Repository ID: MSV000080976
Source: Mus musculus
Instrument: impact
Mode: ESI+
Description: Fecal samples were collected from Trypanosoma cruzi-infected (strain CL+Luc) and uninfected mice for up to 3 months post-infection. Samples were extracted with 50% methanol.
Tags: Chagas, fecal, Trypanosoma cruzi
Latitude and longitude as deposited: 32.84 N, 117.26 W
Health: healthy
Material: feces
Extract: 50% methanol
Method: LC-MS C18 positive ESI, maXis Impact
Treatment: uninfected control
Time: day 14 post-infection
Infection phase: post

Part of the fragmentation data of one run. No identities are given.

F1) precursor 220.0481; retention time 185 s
intense (25-100%) at m/z 128.0541; 146.0642; 202.0218.
moderate (5-25%) at m/z 104.0564; 107.0544; 118.0690; 132.0506; 147.0658; 174.0231; 184.0123; 186.0296; 204.0382.
faint (0-5%) at m/z 130.0682; 156.0627.

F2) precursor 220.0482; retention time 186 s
intense (25-100%) at m/z 128.0535; 146.0646; 202.0212.
moderate (5-25%) at m/z 91.0589; 110.0757; 130.0693; 132.0486; 147.0671; 156.0594; 169.0320; 174.0197; 183.0290; 184.0101; 186.0271.

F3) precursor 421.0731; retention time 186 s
intense (25-100%) at m/z 136.0804; 248.0269; 266.0367; 339.2312.
moderate (5-25%) at m/z 86.1024; 110.0765; 120.0851; 146.0647; 204.0374; 230.0166; 240.0588; 267.0389; 276.1981; 321.2219.

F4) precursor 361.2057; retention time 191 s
intense (25-100%) at m/z 86.1017; 120.0857; 158.0989; 176.1116; 221.1311.
moderate (5-25%) at m/z 70.0712; 110.0737; 121.0894; 129.1071; 175.1230; 177.1080; 209.1427; 215.1174; 232.1447.

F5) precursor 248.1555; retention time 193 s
intense (25-100%) at m/z 155.1228; 225.0946.
moderate (5-25%) at m/z 84.0867; 91.0598; 103.0600; 107.0542; 112.1170; 113.0760; 120.0614; 131.0543; 179.0895; 182.0767; 210.0714; 226.0973.

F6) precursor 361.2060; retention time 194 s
intense (25-100%) at m/z 86.1025; 120.0856.
moderate (5-25%) at m/z 70.0719; 84.0871; 102.0599; 110.0763; 128.1129; 129.1080; 136.0799; 158.0991; 175.1229; 221.1322; 255.1492; 272.1718.

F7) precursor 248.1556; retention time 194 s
intense (25-100%) at m/z 155.1223; 225.0947.
moderate (5-25%) at m/z 84.0867; 91.0600; 103.0595; 107.0544; 112.1174; 113.0761; 119.0539; 120.0612; 131.0541; 182.0762; 210.0699; 226.0975.

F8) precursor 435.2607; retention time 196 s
intense (25-100%) at m/z 70.0722; 84.0870; 86.1023; 120.0860; 129.1068; 185.1700; 199.1118; 204.1378; 227.1059; 318.1804.
moderate (5-25%) at m/z 110.0768; 147.1181; 215.1425; 329.1850.

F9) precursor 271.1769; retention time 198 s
intense (25-100%) at m/z 107.0545; 112.1171; 150.0723; 155.1227; 191.0749.
moderate (5-25%) at m/z 84.0868; 108.0583; 113.0764; 121.0687; 135.0484; 151.0767; 163.0795; 165.0965; 206.1230.

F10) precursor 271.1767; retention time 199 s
intense (25-100%) at m/z 107.0542; 112.1170; 150.0722; 155.1225; 191.0737.
moderate (5-25%) at m/z 84.0863; 113.0763; 121.0701; 135.0487; 148.0573; 151.0787; 163.0794; 165.0959; 206.1222.

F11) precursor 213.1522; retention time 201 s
intense (25-100%) at m/z 93.0761; 135.1216.
moderate (5-25%) at m/z 79.0602; 91.0593; 105.0492; 105.0744; 107.0905; 133.1063; 136.1240; 149.1378.
faint (0-5%) at m/z 95.0541; 97.0703; 109.0700; 159.1211.

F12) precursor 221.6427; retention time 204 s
intense (25-100%) at m/z 107.0544; 162.0595.
moderate (5-25%) at m/z 108.0576; 121.0698; 134.0649; 144.0492; 206.1209.
faint (0-5%) at m/z 72.0870; 105.0497; 116.0545; 149.0638; 163.0627; 207.1278.

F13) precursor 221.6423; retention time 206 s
intense (25-100%) at m/z 107.0540; 162.0593.
moderate (5-25%) at m/z 95.0529; 105.0502; 108.0560; 134.0632; 144.0493; 165.0281; 206.1218.
faint (0-5%) at m/z 100.0817; 121.0697; 148.0429; 149.0676; 185.9762.

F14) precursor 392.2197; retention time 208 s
intense (25-100%) at m/z 86.1021; 98.1016; 120.0856; 171.1537; 199.1481; 319.1757.
moderate (5-25%) at m/z 86.0665; 88.0819; 136.0803; 155.1228; 181.1366; 200.1507; 236.9989; 320.1814.

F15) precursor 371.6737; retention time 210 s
intense (25-100%) at m/z 110.0763; 120.0859; 153.0707; 217.1372; 245.1310.
moderate (5-25%) at m/z 70.0715; 84.0509; 86.1020; 111.0604; 139.0552; 142.0364; 154.0681; 170.0981; 181.0654.

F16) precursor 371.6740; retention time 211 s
intense (25-100%) at m/z 86.1025; 110.0767; 120.0858; 153.0708; 217.1371; 245.1318.
moderate (5-25%) at m/z 70.0714; 84.0501; 111.0613; 121.0485; 142.0373; 170.0969; 171.0262; 181.0650.

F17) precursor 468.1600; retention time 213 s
intense (25-100%) at m/z 206.1212; 468.1595.
moderate (5-25%) at m/z 86.1031; 107.0540; 110.0766; 137.0648; 173.0971; 236.1316; 250.1479; 277.1942; 307.2061; 324.2322; 455.2549.
faint (0-5%) at m/z 443.9663.

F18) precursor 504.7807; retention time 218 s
intense (25-100%) at m/z 86.1018; 236.1313; 485.2683; 502.2930.
moderate (5-25%) at m/z 110.0764; 120.0851; 137.0645; 159.0957; 229.1582; 237.1354; 250.1451; 279.1345; 307.2056; 486.2690.

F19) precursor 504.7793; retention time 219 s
intense (25-100%) at m/z 86.1024; 110.0761; 137.0651; 236.1314; 485.2670; 502.2952.
moderate (5-25%) at m/z 120.0854; 159.0952; 229.1569; 237.1346; 250.1472; 272.0409; 307.2033; 323.0891.

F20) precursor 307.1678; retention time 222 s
intense (25-100%) at m/z 136.0806; 138.0965; 164.0756.
moderate (5-25%) at m/z 124.0804; 126.0962; 139.0996; 152.0750; 162.0594; 165.0772; 166.0903; 180.1063; 194.0979; 228.0536; 229.0594.

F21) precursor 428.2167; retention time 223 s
intense (25-100%) at m/z 86.1021; 110.0758; 120.0859; 159.0705; 216.1267; 217.1361; 273.1268.
moderate (5-25%) at m/z 84.0870; 115.0431; 123.1215; 136.0822; 173.1318; 245.1321; 274.1293.

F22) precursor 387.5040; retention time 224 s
intense (25-100%) at m/z 110.0767; 180.1060.
moderate (5-25%) at m/z 86.1019; 120.0854; 124.0811; 181.1100; 217.1375; 227.1212; 278.9930; 288.0703; 303.1747; 385.2202.
faint (0-5%) at m/z 178.1386; 260.0711.

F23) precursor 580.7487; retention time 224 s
intense (25-100%) at m/z 110.0762; 120.0857; 176.0964; 289.1786.
moderate (5-25%) at m/z 86.1012; 116.0744; 154.0658; 159.0816; 217.1367; 245.1293; 263.1437; 317.1740; 373.1517; 401.1523.

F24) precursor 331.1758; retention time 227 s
intense (25-100%) at m/z 259.1556; 331.1759.
moderate (5-25%) at m/z 241.1973; 251.1832; 260.1585; 269.1940; 287.2048.
faint (0-5%) at m/z 107.0912; 137.1004; 145.1059; 159.1226; 171.1196; 185.1369; 259.2100.

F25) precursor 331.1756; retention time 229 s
intense (25-100%) at m/z 259.1551; 331.1754.
moderate (5-25%) at m/z 137.1009; 251.1853; 260.1575; 269.1938; 287.2058.
faint (0-5%) at m/z 110.0773; 119.0897; 120.0870; 145.1059; 211.1510; 241.1981; 259.2082.

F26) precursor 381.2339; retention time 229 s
intense (25-100%) at m/z 86.1020; 120.0856; 180.1058.
moderate (5-25%) at m/z 110.0751; 124.0798; 131.0898; 145.1045; 147.1202; 157.1066; 171.1208; 175.1189; 200.1434; 327.2000; 345.2089.

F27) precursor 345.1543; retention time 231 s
intense (25-100%) at m/z 273.1354; 345.1544.
moderate (5-25%) at m/z 86.1025; 110.0768; 116.0750; 133.1063; 146.0643; 159.0955; 263.0830; 274.1391; 283.1071; 287.1479; 299.1055; 327.1025.

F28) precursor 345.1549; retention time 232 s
intense (25-100%) at m/z 273.1354; 345.1557.
moderate (5-25%) at m/z 105.0759; 110.0758; 120.0861; 130.0703; 147.1215; 166.0906; 215.1283; 274.1373; 287.1496; 299.1075; 309.0898; 327.0977.

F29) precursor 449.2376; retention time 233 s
intense (25-100%) at m/z 377.2176; 449.2381.
moderate (5-25%) at m/z 86.1033; 116.0760; 120.0847; 130.0698; 132.0860; 143.1216; 159.0954; 166.0933; 173.1349; 180.1043; 216.1076; 378.2224.

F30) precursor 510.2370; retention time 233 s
intense (25-100%) at m/z 120.0859; 357.2279; 510.2358.
moderate (5-25%) at m/z 86.1034; 110.0766; 136.0802; 157.9930; 180.1059; 201.1283; 206.1216; 215.1306; 260.0598; 273.1688; 331.2114.

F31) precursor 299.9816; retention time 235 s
intense (25-100%) at m/z 177.0158; 193.9763; 207.9775; 225.9879; 235.0023; 243.9982; 281.0076.
moderate (5-25%) at m/z 189.9669; 203.0312; 226.9927; 236.0063; 237.0018; 245.0014.
faint (0-5%) at m/z 262.0067.

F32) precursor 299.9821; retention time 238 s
intense (25-100%) at m/z 177.0160; 189.9675; 193.9772; 207.9777; 225.9880; 235.0027; 243.9985; 281.0077.
moderate (5-25%) at m/z 226.9909; 236.0065; 236.9972; 245.0024; 245.9968; 262.0080.

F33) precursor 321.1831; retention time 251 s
intense (25-100%) at m/z 108.0863; 126.0965; 134.0642; 136.0802; 148.0801; 150.0957; 166.0907; 168.1059; 178.0905; 194.0855.
moderate (5-25%) at m/z 149.0849; 164.0751; 176.0742; 196.0996.

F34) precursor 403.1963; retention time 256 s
intense (25-100%) at m/z 331.1750; 403.1956.
moderate (5-25%) at m/z 273.1698; 332.1783; 345.1917.
faint (0-5%) at m/z 116.0741; 273.1342; 333.1868; 346.1937.

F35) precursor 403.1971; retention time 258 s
intense (25-100%) at m/z 331.1746; 403.1963.
moderate (5-25%) at m/z 120.0844; 273.1711; 332.1794; 345.1925.
faint (0-5%) at m/z 81.0759; 116.0767; 121.1073; 133.1062; 165.0911; 183.1213; 226.0887; 311.1004.

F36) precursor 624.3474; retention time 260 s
intense (25-100%) at m/z 373.1784; 374.1816; 464.2200; 465.2270; 466.2354; 467.2407.
moderate (5-25%) at m/z 421.2391; 468.2494; 496.2457; 497.2521; 589.3037; 590.3079; 591.3174; 622.0300.

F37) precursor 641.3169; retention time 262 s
intense (25-100%) at m/z 345.1471; 346.1526; 472.2458.
moderate (5-25%) at m/z 347.1608; 470.2306; 471.2347; 473.2486; 542.2546; 639.3022; 641.3181.
faint (0-5%) at m/z 348.1656; 514.2208; 515.2252; 522.2459.

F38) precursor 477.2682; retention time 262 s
intense (25-100%) at m/z 405.2473; 477.2686.
moderate (5-25%) at m/z 351.1849; 406.2517.
faint (0-5%) at m/z 156.0799; 162.1158; 247.0878; 333.1747; 347.2085; 369.1987; 399.1237; 407.2541; 433.1597; 451.1664.

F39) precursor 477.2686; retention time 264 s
intense (25-100%) at m/z 405.2482; 477.2695.
moderate (5-25%) at m/z 406.2518.
faint (0-5%) at m/z 110.0760; 126.0271; 159.1215; 180.1054; 351.1909; 352.1923; 369.1939; 407.2558; 433.1573; 451.1697; 475.2667.

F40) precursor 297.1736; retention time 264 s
intense (25-100%) at m/z 124.0797; 164.0746; 211.1263; 285.1637.
moderate (5-25%) at m/z 83.0925; 125.0894; 126.0957; 136.0793; 212.1347; 225.1421; 270.1393; 271.1455; 283.1487; 286.1642.

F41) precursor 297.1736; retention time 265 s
intense (25-100%) at m/z 110.0657; 124.0812; 125.0867; 136.0804; 164.0764; 211.1288; 212.1314; 225.1434; 285.1628.
moderate (5-25%) at m/z 95.0921; 96.0869; 270.1391; 271.1472; 283.1457.

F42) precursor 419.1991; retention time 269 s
intense (25-100%) at m/z 273.1716; 345.1909; 347.1756; 417.2126; 419.1989.
moderate (5-25%) at m/z 191.0647; 209.0733; 249.1057; 284.0707; 289.1343; 294.1404; 295.1465; 307.1485; 331.0816.

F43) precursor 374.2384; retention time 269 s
intense (25-100%) at m/z 81.0760; 95.0908; 107.0901; 109.1067; 119.0902; 121.1062; 133.1068; 135.1206; 145.1056; 147.1205; 161.1356; 279.2338; 313.2230; 355.2658.

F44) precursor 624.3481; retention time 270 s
intense (25-100%) at m/z 373.1783; 464.2196; 465.2267; 466.2348; 467.2400; 468.2491; 591.3181.
moderate (5-25%) at m/z 299.1420; 374.1825; 496.2445; 499.2684; 589.3030; 590.3062; 622.0301.

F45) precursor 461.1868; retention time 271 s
intense (25-100%) at m/z 304.1944; 372.6502; 461.1882.
moderate (5-25%) at m/z 120.0853; 126.0255; 130.0560; 137.0630; 145.1068; 148.0662; 372.1544; 373.1476; 384.1569; 459.2448; 459.2825.

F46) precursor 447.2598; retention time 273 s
intense (25-100%) at m/z 375.2376; 447.2585.
moderate (5-25%) at m/z 140.1125; 156.0812; 376.2419.
faint (0-5%) at m/z 110.0771; 124.0811; 134.0333; 137.0649; 159.1204; 253.1938; 351.1898; 377.2432; 445.2651.

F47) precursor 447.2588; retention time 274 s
intense (25-100%) at m/z 375.2377; 447.2586.
moderate (5-25%) at m/z 376.2420.
faint (0-5%) at m/z 110.0768; 124.0807; 136.0653; 140.1123; 145.1058; 156.0818; 253.1993; 271.2093; 351.1878; 377.2446; 445.2578.

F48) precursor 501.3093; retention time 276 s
intense (25-100%) at m/z 98.1018; 217.1739; 245.1685; 273.1637.
moderate (5-25%) at m/z 86.1024; 116.0756; 132.0853; 134.1006; 218.1770; 229.1585; 246.1716; 274.1674; 462.2703; 498.3198.

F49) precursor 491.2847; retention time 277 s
intense (25-100%) at m/z 419.2642; 491.2842.
moderate (5-25%) at m/z 233.1705; 261.1642; 351.1869; 369.1985; 420.2661.
faint (0-5%) at m/z 86.1018; 120.0866; 149.1009; 349.1759; 361.2208; 421.2666; 489.3162.

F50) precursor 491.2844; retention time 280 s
intense (25-100%) at m/z 367.1302; 419.2629; 491.2853.
moderate (5-25%) at m/z 149.1013; 180.1065; 233.1691; 258.1884; 349.1701; 351.1887; 368.1384; 369.1443; 369.1927; 405.1996; 420.2653.

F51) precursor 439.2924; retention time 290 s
intense (25-100%) at m/z 103.0809; 123.0489; 131.0750.
moderate (5-25%) at m/z 85.0348; 132.0782; 137.0625; 144.0492; 249.1903; 254.1986; 277.1839; 315.1603; 351.0914; 382.3199; 437.2528.

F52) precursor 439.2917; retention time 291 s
intense (25-100%) at m/z 103.0812; 131.0752; 137.0646; 308.0706.
moderate (5-25%) at m/z 123.0477; 132.0789; 250.1448; 267.1715; 277.1846; 282.2293; 351.0899; 382.3213; 422.1646; 437.2550.

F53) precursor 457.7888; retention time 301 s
intense (25-100%) at m/z 389.2531.
moderate (5-25%) at m/z 131.0770; 147.1219; 149.1005; 159.1205; 161.1360; 189.1311; 351.1883; 353.1999; 355.2650; 390.2593; 431.2665; 432.2646; 447.2422.

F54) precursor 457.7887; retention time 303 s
intense (25-100%) at m/z 149.1008; 389.2529.
moderate (5-25%) at m/z 81.0752; 147.1215; 159.1213; 161.1374; 189.1314; 333.1787; 351.1919; 355.2637; 369.1960; 387.2421; 390.2632; 447.2404.

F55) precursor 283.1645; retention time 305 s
intense (25-100%) at m/z 206.1184; 215.1243; 224.1282; 233.1353.
moderate (5-25%) at m/z 95.0906; 105.0751; 107.0908; 131.0896; 159.1221; 187.1099; 196.1114; 200.1170; 235.0027; 271.1227.

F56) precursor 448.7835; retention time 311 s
intense (25-100%) at m/z 355.2644; 429.2325; 447.2438.
moderate (5-25%) at m/z 124.0801; 140.1108; 147.1219; 159.1210; 161.1367; 253.1954; 356.2724; 411.2212; 430.2352; 445.2242; 446.2770.

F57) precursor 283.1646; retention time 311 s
intense (25-100%) at m/z 206.1178; 215.1231; 224.1284; 233.1340.
moderate (5-25%) at m/z 95.0905; 105.0758; 107.0913; 121.1054; 133.1057; 159.1215; 161.1369; 196.1102; 197.1120; 200.1188.

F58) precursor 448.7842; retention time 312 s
intense (25-100%) at m/z 124.0801; 159.1202; 355.2658; 429.2350; 447.2445.
moderate (5-25%) at m/z 140.1111; 147.1218; 161.1364; 216.1109; 253.1942; 356.2671; 411.2276; 430.2338; 446.2683.

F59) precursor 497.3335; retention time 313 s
intense (25-100%) at m/z 103.0804; 131.0748; 149.1001.
moderate (5-25%) at m/z 107.0912; 117.0938; 126.0285; 159.1209; 161.1367; 189.1297; 199.1550; 337.2555; 355.2640; 462.2686; 464.2822.

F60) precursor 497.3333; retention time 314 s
intense (25-100%) at m/z 131.0749; 149.1008; 189.1318.
moderate (5-25%) at m/z 103.0814; 107.0901; 109.1059; 126.0265; 145.1044; 159.1210; 203.1451; 337.2579; 351.1628; 462.2633; 464.2848.

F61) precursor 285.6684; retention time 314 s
intense (25-100%) at m/z 206.1179; 215.1244; 224.1285; 233.1332.
moderate (5-25%) at m/z 95.0904; 105.0747; 145.1051; 159.1216; 161.1363; 187.0915; 190.0969; 197.1131; 200.1161; 271.1263.

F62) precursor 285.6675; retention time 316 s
intense (25-100%) at m/z 206.1182; 215.1235; 224.1286; 233.1324.
moderate (5-25%) at m/z 95.0909; 105.0745; 133.1058; 147.1216; 159.1221; 187.1104; 196.1004; 197.1110; 200.1163; 223.1180.

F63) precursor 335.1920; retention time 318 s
intense (25-100%) at m/z 335.1929.
moderate (5-25%) at m/z 109.1043; 171.1221; 317.1813; 318.1888; 333.1776.
faint (0-5%) at m/z 143.0088; 149.0671; 173.1350; 277.1139; 320.2355.

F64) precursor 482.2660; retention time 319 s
intense (25-100%) at m/z 176.1114; 289.1947; 317.1826; 335.1919; 353.2025.
moderate (5-25%) at m/z 86.1023; 158.1010; 160.0806; 169.1381; 188.1478; 245.1694; 290.1982; 336.1964; 354.2065.

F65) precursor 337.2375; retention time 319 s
intense (25-100%) at m/z 335.1925.
moderate (5-25%) at m/z 97.9739; 121.1064; 128.9907; 147.0009; 267.1191; 278.1229; 317.1789; 333.1707.
faint (0-5%) at m/z 163.0798.

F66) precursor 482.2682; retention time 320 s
intense (25-100%) at m/z 317.1815; 335.1923; 353.2025.
moderate (5-25%) at m/z 158.1005; 176.1116; 188.1491; 241.1584; 289.1946; 336.1965; 354.2067.
faint (0-5%) at m/z 128.0759; 162.1173; 169.1396; 245.1697.

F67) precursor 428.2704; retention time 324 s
intense (25-100%) at m/z 355.2654.
moderate (5-25%) at m/z 145.1051; 147.1216; 159.1210; 199.1525; 213.1678; 245.1561; 356.2692; 373.2763; 411.2225.
faint (0-5%) at m/z 161.1373; 247.1716; 337.2565; 357.2737.

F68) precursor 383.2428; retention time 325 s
intense (25-100%) at m/z 346.2761; 350.3086; 363.3037; 383.2432.
moderate (5-25%) at m/z 72.0873; 151.0792; 163.0803; 165.0965; 247.2103; 275.2047; 292.2321; 367.3358; 381.2623; 381.3145.

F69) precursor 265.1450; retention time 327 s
intense (25-100%) at m/z 206.1174; 224.1290; 233.1333.
moderate (5-25%) at m/z 107.0915; 131.0904; 147.1216; 149.1014; 169.0736; 170.0801; 183.0888; 196.1004; 197.1092; 203.0644; 215.1231.

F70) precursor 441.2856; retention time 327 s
intense (25-100%) at m/z 335.1931; 353.2023; 441.2860.
moderate (5-25%) at m/z 149.1018; 171.1221; 277.2000; 301.1616; 317.1832; 336.1963; 354.2040.
faint (0-5%) at m/z 109.1075; 135.1227; 203.1450; 318.1856.

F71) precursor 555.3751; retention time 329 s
intense (25-100%) at m/z 131.0750; 455.3159; 456.3169.
moderate (5-25%) at m/z 85.0346; 103.0806; 117.0955; 132.0783; 144.1070; 277.0925; 333.2102; 454.2998; 523.3585; 553.2528; 553.3103.

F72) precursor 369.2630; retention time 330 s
intense (25-100%) at m/z 369.2634.
moderate (5-25%) at m/z 145.1084; 147.1229; 355.2650; 367.2469.
faint (0-5%) at m/z 105.0757; 109.1039; 119.0921; 131.0899; 133.1084; 159.1222; 199.1524; 254.2087; 332.2974.

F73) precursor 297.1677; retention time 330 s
intense (25-100%) at m/z 123.0495; 154.0794; 174.0954; 203.1161.
moderate (5-25%) at m/z 124.0531; 153.0730; 163.0785; 173.0877; 183.1000; 191.0630; 201.0987; 209.0733; 232.1383; 249.1048.

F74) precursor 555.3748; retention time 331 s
intense (25-100%) at m/z 103.0811; 131.0750; 455.3157.
moderate (5-25%) at m/z 85.0346; 117.0951; 132.0770; 277.0941; 333.2074; 456.3167; 457.3242; 473.3256; 523.3643; 553.2640; 553.3380.

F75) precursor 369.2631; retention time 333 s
intense (25-100%) at m/z 367.2470; 369.2635.
moderate (5-25%) at m/z 95.0894; 107.0911; 145.1052; 147.1202; 157.1074; 159.1207; 187.1526; 211.1536; 213.1672; 332.2995; 334.3154; 355.2651.

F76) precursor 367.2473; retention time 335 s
intense (25-100%) at m/z 367.2477.
moderate (5-25%) at m/z 334.3139; 365.2323.
faint (0-5%) at m/z 67.0612; 105.0748; 119.0908; 133.1061; 149.1382; 157.1069; 261.1073; 350.3172; 351.3359; 365.1882.

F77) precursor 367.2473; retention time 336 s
intense (25-100%) at m/z 367.2487.
moderate (5-25%) at m/z 121.1056; 348.2917; 365.2320; 365.2696; 365.3156.
faint (0-5%) at m/z 72.0876; 95.0918; 105.0757; 107.0911; 119.0904; 147.1189; 189.1809; 334.3160.

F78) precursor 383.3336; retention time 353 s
intense (25-100%) at m/z 95.0908; 102.0964; 107.0907; 109.1073; 123.1207; 133.1051; 135.1210; 145.1067; 147.1219; 149.1386; 161.1385; 201.1691; 215.1819; 383.3373.

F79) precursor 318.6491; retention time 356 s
intense (25-100%) at m/z 203.9995; 222.0114; 264.0219; 282.0320.
moderate (5-25%) at m/z 105.0748; 135.1214; 145.1069; 159.1212; 220.0318; 238.0428; 240.0206; 246.0116; 254.0350; 256.0513.

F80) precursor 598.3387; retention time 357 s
intense (25-100%) at m/z 146.0640; 162.0594; 190.0542; 208.0644; 355.2655.
moderate (5-25%) at m/z 147.0670; 163.0624; 191.0572; 209.0681; 337.2542; 356.2701; 462.2693.
faint (0-5%) at m/z 159.1200; 245.1569.

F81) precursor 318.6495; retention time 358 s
intense (25-100%) at m/z 203.9998; 222.0117; 256.0533; 264.0212; 282.0319.
moderate (5-25%) at m/z 105.0741; 133.1056; 145.1061; 202.0208; 220.0331; 228.0563; 238.0424; 240.0221; 300.0420.

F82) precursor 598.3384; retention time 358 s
intense (25-100%) at m/z 146.0647; 162.0598; 190.0540; 208.0646; 355.2654; 356.2691.
moderate (5-25%) at m/z 147.0685; 163.0625; 191.0580; 209.0669; 245.1588; 337.2545; 462.2657.
faint (0-5%) at m/z 159.1224.

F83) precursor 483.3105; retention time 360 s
intense (25-100%) at m/z 483.3093.
moderate (5-25%) at m/z 107.0909; 149.1017; 189.1307; 299.1427; 333.2402; 335.1931; 353.2035; 409.3427; 460.2063; 467.2087; 478.2180; 481.2906.
faint (0-5%) at m/z 468.2110.

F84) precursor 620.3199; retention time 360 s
intense (25-100%) at m/z 230.0461; 413.2670; 620.3223.
moderate (5-25%) at m/z 208.0637; 231.0476; 414.2705.
faint (0-5%) at m/z 148.0089; 162.0606; 232.0476; 355.2636; 431.2743; 540.0101.

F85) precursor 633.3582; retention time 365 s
intense (25-100%) at m/z 633.3572.
moderate (5-25%) at m/z 85.0341; 130.0900; 131.0893; 144.1062; 411.2579; 536.2343; 563.3799.
faint (0-5%) at m/z 105.0760; 164.0419; 374.2210; 472.3435; 564.3776; 631.3964.

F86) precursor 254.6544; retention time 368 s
intense (25-100%) at m/z 91.0592; 93.0759; 95.0915; 105.0749; 107.0909; 109.1053; 130.0514; 137.0593; 143.0590; 170.0816; 177.0902; 184.0978; 217.0778; 225.1353.

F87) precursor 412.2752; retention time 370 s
intense (25-100%) at m/z 357.2802; 358.2826.
moderate (5-25%) at m/z 107.0913; 109.1072; 121.1053; 135.1204; 147.1213; 149.1370; 161.1366; 163.1525; 195.1419; 215.1819; 247.1730; 275.2038.

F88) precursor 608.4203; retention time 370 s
intense (25-100%) at m/z 357.2808; 358.2835; 449.2582.
moderate (5-25%) at m/z 429.2338; 431.2476; 447.2430; 450.2620; 465.2546; 467.2700; 468.2722.
faint (0-5%) at m/z 261.1892; 275.2033; 339.2714; 448.2459.

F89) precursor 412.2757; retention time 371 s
intense (25-100%) at m/z 357.2807.
moderate (5-25%) at m/z 109.1067; 119.0910; 121.1052; 135.1217; 147.1213; 161.1366; 163.1526; 175.1524; 201.1675; 215.1830; 221.1576; 247.1723; 358.2830.

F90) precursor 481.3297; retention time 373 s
intense (25-100%) at m/z 306.2824; 307.2855; 481.3306.
moderate (5-25%) at m/z 397.2732.
faint (0-5%) at m/z 149.1006; 191.1109; 308.2877; 313.2150; 341.2090; 398.2771; 437.2643; 438.2729; 450.2665.

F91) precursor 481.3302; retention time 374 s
intense (25-100%) at m/z 306.2814; 481.3299.
moderate (5-25%) at m/z 307.2860; 397.2724; 437.2623.
faint (0-5%) at m/z 149.1000; 184.0775; 191.1073; 308.2896; 313.2173; 341.2111; 398.2757; 432.2513; 450.2619.
